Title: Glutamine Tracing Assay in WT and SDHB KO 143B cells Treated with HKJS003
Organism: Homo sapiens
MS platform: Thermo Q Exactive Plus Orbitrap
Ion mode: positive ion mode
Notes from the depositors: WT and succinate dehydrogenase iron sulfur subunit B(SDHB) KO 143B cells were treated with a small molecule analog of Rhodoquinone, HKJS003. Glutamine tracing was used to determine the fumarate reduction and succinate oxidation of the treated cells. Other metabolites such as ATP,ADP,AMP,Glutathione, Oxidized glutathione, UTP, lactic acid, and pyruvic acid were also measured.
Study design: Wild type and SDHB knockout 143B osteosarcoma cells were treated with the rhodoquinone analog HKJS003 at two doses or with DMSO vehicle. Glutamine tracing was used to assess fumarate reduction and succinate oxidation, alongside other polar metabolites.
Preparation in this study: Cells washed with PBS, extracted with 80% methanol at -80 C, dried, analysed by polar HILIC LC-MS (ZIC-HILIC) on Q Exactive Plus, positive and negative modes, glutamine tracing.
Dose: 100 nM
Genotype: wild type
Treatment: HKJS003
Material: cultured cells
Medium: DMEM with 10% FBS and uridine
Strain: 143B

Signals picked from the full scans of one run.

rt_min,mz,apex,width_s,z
10.00,212.085,3.7e4,14,-
10.00,120.091,3.4e4,20,-
10.03,191.066,3.1e5,14,-
10.03,163.098,4.7e4,36,-
10.03,194.077,4.4e4,10,-
10.03,560.471,4.1e4,70,-
10.03,150.128,3.7e4,14,-
10.03,195.074,3.2e4,6,-
10.03,196.126,3.0e4,13,-
10.05,611.027,7.4e4,14,-
10.05,130.164,5.2e4,16,-
10.05,319.114,5.1e4,7,-
10.05,135.081,3.3e4,13,-
10.05,225.185,3.0e4,13,-
10.08,450.068,1.3e5,16,-
10.08,294.140,1.2e5,13,-
10.08,295.143,1.1e5,10,-
10.08,337.172,8.8e4,13,-
10.08,529.987,7.2e4,28,-
10.08,134.045,6.5e4,16,-
10.08,192.063,5.7e4,12,-
10.08,420.332,3.4e4,17,-
10.08,171.102,3.4e4,39,-
10.08,185.129,3.4e4,49,-
10.08,348.071,2.8e4,12,-
10.10,291.130,2.1e5,10,-
10.10,290.146,5.0e4,9,-
10.10,234.185,3.2e4,17,-
10.10,216.123,2.9e4,14,-
10.10,304.176,2.7e4,10,-
10.13,274.015,1.8e5,16,-
10.13,364.065,9.8e4,16,-
10.13,278.910,5.0e4,9,-
10.13,300.892,5.0e4,9,-
10.13,394.353,4.9e4,90,-
10.13,139.098,4.6e4,25,-
10.13,186.197,4.1e4,56,-
10.13,87.045,4.1e4,9,-
10.13,107.071,3.3e4,62,-
10.13,178.159,3.3e4,14,-
10.13,123.092,3.0e4,10,-
10.15,303.048,2.1e5,13,-
10.15,118.082,6.1e4,128,-
10.15,130.164,5.0e4,20,-
10.15,118.091,4.9e4,32,-
10.15,159.100,4.7e4,65,-
10.15,319.161,4.0e4,10,-
10.15,196.133,3.5e4,10,-
10.17,114.055,4.2e4,168,-
10.17,124.059,4.2e4,19,-
10.17,97.065,3.6e4,43,-
10.17,131.156,3.5e4,19,-
10.20,144.048,3.5e5,35,-
10.20,207.005,3.5e5,12,-
10.20,109.029,1.5e5,13,-
10.20,333.058,1.5e5,16,-
10.20,305.001,1.3e5,14,-
10.20,298.993,8.3e4,13,-
10.20,402.978,7.0e4,14,-
10.20,351.069,6.5e4,16,-
10.20,154.098,3.9e4,23,-
10.20,309.166,3.9e4,12,-
10.20,172.147,3.8e4,14,-
10.20,211.133,3.4e4,30,-
10.20,87.100,3.3e4,28,-
10.20,107.086,3.2e4,17,-
10.22,261.037,5.2e5,13,-
10.22,98.985,4.8e5,12,-
10.22,148.061,4.8e5,13,-
10.22,278.064,3.4e5,12,-
10.22,140.011,2.5e5,12,-
10.22,427.095,2.0e5,13,-
10.22,521.067,1.6e5,9,-
10.22,355.173,1.1e5,12,-
10.22,543.049,1.0e5,9,-
10.22,356.169,9.4e4,9,-
10.22,99.045,7.5e4,13,-
10.22,483.015,5.9e4,7,-
10.22,488.032,5.3e4,12,-
10.22,284.053,5.3e4,9,-
10.22,565.031,5.1e4,9,-
10.22,360.996,4.9e4,12,-
10.22,236.165,4.7e4,160,-
10.22,449.077,4.5e4,9,-
10.22,489.029,4.5e4,10,-
10.22,399.145,4.2e4,48,-
10.22,478.960,4.1e4,7,-
10.22,373.051,4.0e4,14,-
10.22,163.123,3.4e4,44,-
10.22,184.133,3.3e4,12,-
10.25,432.112,3.1e5,12,-
10.25,327.080,2.1e5,12,-
10.25,310.115,1.5e5,13,-
10.25,744.083,9.9e4,9,-
10.25,454.094,6.7e4,7,-
10.25,428.093,6.5e4,12,-
10.25,105.063,5.8e4,99,-
10.25,168.066,5.1e4,12,-
10.25,440.963,5.1e4,13,-
10.25,343.054,4.2e4,9,-
